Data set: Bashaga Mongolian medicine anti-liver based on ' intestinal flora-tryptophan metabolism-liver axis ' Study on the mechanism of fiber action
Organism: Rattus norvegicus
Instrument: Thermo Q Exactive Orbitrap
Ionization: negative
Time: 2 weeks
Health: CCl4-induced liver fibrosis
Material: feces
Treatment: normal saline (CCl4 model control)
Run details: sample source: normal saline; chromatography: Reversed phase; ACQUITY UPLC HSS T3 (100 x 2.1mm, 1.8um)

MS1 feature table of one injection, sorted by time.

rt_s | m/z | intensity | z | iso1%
735 | 236.852 | 4.5e4 | - | -
735 | 171.910 | 2.5e4 | - | -
735 | 173.021 | 2.4e4 | - | -
735 | 146.010 | 2.2e4 | - | -
735 | 784.296 | 1.9e4 | - | -
737 | 911.764 | 2.7e5 | - | -
737 | 226.909 | 2.4e5 | - | -
737 | 115.915 | 1.9e5 | - | -
737 | 186.905 | 1.4e5 | - | -
737 | 144.019 | 1.1e5 | - | -
737 | 235.843 | 9.4e4 | - | -
737 | 356.047 | 9.4e4 | - | -
737 | 519.242 | 9.1e4 | - | -
737 | 198.904 | 8.9e4 | - | -
737 | 645.836 | 7.3e4 | - | -
737 | 150.990 | 7.2e4 | - | -
737 | 328.052 | 7.2e4 | - | -
737 | 593.478 | 5.7e4 | - | -
737 | 207.914 | 3.7e4 | - | -
737 | 252.927 | 2.9e4 | - | -
737 | 158.035 | 2.8e4 | - | -
737 | 145.998 | 2.3e4 | - | -
737 | 243.797 | 2.3e4 | - | -
737 | 167.931 | 2.2e4 | - | -
737 | 165.923 | 2.1e4 | - | -
737 | 160.014 | 1.5e4 | - | -
739 | 140.024 | 7.0e4 | - | -
739 | 378.157 | 3.9e4 | - | -
739 | 117.019 | 3.7e4 | - | -
739 | 894.773 | 3.7e4 | - | -
739 | 100.925 | 1.6e4 | - | -
741 | 383.189 | 3.0e5 | - | -
741 | 187.025 | 1.4e5 | - | -
741 | 118.926 | 1.4e5 | - | -
741 | 253.793 | 1.2e5 | - | -
741 | 199.025 | 1.1e5 | - | -
741 | 146.035 | 6.7e4 | - | -
741 | 148.014 | 5.4e4 | - | -
741 | 164.009 | 2.8e4 | - | -
741 | 244.003 | 2.6e4 | - | -
741 | 172.014 | 2.3e4 | - | -
741 | 179.035 | 2.0e4 | - | -
744 | 328.830 | 6.6e4 | - | -
744 | 114.008 | 6.4e4 | - | -
744 | 180.890 | 5.1e4 | - | -
744 | 186.030 | 2.1e4 | - | -
744 | 193.015 | 1.7e4 | - | -
746 | 121.998 | 1.2e5 | - | -
746 | 580.969 | 1.1e5 | - | -
746 | 166.934 | 5.4e4 | - | -
746 | 582.947 | 4.7e4 | - | -
746 | 149.987 | 3.9e4 | - | -
746 | 170.018 | 2.2e4 | - | -
748 | 249.919 | 2.1e5 | - | -
748 | 177.908 | 1.1e5 | - | -
748 | 161.939 | 7.1e4 | - | -
748 | 157.900 | 5.3e4 | - | -
748 | 150.889 | 5.1e4 | - | -
748 | 230.986 | 4.2e4 | - | -
748 | 572.852 | 3.6e4 | - | -
750 | 248.893 | 2.4e5 | - | -
750 | 409.205 | 2.0e5 | - | -
750 | 139.928 | 8.7e4 | - | -
750 | 145.918 | 7.3e4 | - | -
750 | 115.952 | 7.0e4 | - | -
750 | 605.478 | 6.4e4 | - | -
750 | 620.835 | 6.0e4 | - | -
750 | 143.921 | 4.1e4 | - | -
750 | 485.281 | 2.6e4 | - | -
750 | 869.272 | 1.9e4 | - | -
752 | 326.834 | 1.5e5 | - | -
752 | 163.911 | 1.2e5 | - | -
752 | 423.257 | 1.2e5 | - | -
752 | 724.818 | 6.9e4 | - | -
752 | 663.723 | 4.7e4 | - | -
752 | 161.916 | 2.9e4 | - | -
752 | 146.918 | 2.9e4 | - | -
752 | 705.813 | 2.1e4 | - | -
752 | 162.909 | 2.0e4 | - | -
752 | 250.940 | 1.6e4 | - | -
754 | 159.918 | 2.0e5 | - | -
754 | 571.817 | 3.7e4 | - | -
754 | 351.962 | 2.3e4 | - | -
754 | 197.856 | 2.2e4 | - | -
756 | 200.954 | 6.3e4 | - | -
756 | 163.917 | 6.2e4 | - | -
759 | 261.839 | 1.8e5 | 1 | 24
759 | 909.720 | 1.6e5 | - | -
759 | 200.850 | 1.0e5 | - | -
759 | 173.925 | 7.5e4 | - | -
759 | 598.917 | 5.4e4 | - | -
759 | 218.901 | 5.4e4 | - | -
759 | 907.678 | 5.3e4 | - | -
759 | 183.855 | 4.6e4 | - | -
759 | 283.782 | 2.4e4 | - | -
759 | 199.911 | 2.0e4 | - | -
761 | 654.789 | 3.5e5 | 1 | 20
761 | 739.766 | 2.2e5 | - | -
761 | 652.746 | 1.7e5 | 1 | 30
761 | 824.743 | 1.3e5 | - | -
761 | 218.824 | 1.2e5 | - | -
761 | 737.723 | 1.1e5 | 1 | 21
761 | 626.793 | 9.3e4 | - | -
761 | 215.845 | 8.1e4 | - | -
761 | 511.273 | 5.8e4 | - | -
761 | 329.826 | 5.7e4 | - | -
761 | 482.839 | 5.3e4 | - | -
761 | 722.775 | 2.5e4 | - | -
763 | 244.848 | 1.8e5 | - | -
763 | 493.768 | 6.8e4 | - | -
763 | 397.861 | 2.1e4 | - | -
765 | 465.304 | 3.4e5 | 1 | 31
765 | 235.820 | 3.3e5 | - | -
765 | 202.857 | 2.8e5 | - | -
765 | 567.768 | 2.2e5 | 1 | 32
765 | 482.791 | 2.0e5 | - | -
765 | 200.885 | 1.6e5 | - | -
765 | 253.793 | 1.3e5 | - | -
765 | 399.701 | 1.2e5 | - | -
765 | 398.814 | 1.1e5 | - | -
765 | 299.776 | 9.5e4 | - | -
765 | 228.853 | 8.2e4 | - | -
765 | 822.700 | 7.3e4 | - | -
765 | 199.864 | 7.1e4 | - | -
765 | 311.259 | 6.9e4 | - | -
765 | 570.811 | 6.9e4 | - | -
765 | 312.884 | 5.4e4 | - | -
765 | 650.703 | 5.2e4 | - | -
765 | 233.947 | 3.0e4 | - | -
765 | 327.938 | 3.0e4 | - | -
765 | 833.678 | 1.9e4 | - | -
765 | 533.815 | 1.7e4 | - | -
767 | 100.960 | 3.4e5 | - | -
767 | 115.915 | 2.3e5 | - | -
767 | 232.825 | 1.5e5 | - | -
767 | 237.817 | 1.3e5 | - | -
767 | 255.791 | 1.0e5 | - | -
767 | 144.916 | 6.8e4 | - | -
767 | 334.745 | 3.9e4 | - | -
767 | 300.776 | 3.6e4 | - | -
767 | 820.658 | 2.6e4 | - | -
769 | 483.315 | 2.3e5 | 1 | 28
769 | 323.813 | 1.8e5 | - | -
769 | 408.791 | 1.3e5 | - | -
769 | 115.953 | 1.1e5 | - | -
769 | 552.821 | 1.1e5 | - | -
769 | 183.916 | 6.4e4 | - | -
769 | 735.680 | 5.8e4 | - | -
769 | 491.726 | 5.6e4 | - | -
769 | 203.857 | 4.2e4 | - | -
769 | 184.863 | 3.8e4 | - | -
769 | 383.707 | 2.2e4 | - | -
771 | 178.843 | 1.9e5 | - | -
771 | 180.841 | 1.7e5 | - | -
771 | 467.844 | 1.7e5 | - | -
771 | 537.873 | 8.0e4 | - | -
771 | 382.943 | 6.1e4 | - | -
771 | 136.898 | 5.4e4 | - | -
771 | 406.748 | 4.7e4 | - | -
771 | 565.726 | 4.4e4 | - | -
776 | 550.778 | 5.6e4 | - | -
776 | 495.279 | 4.6e4 | - | -
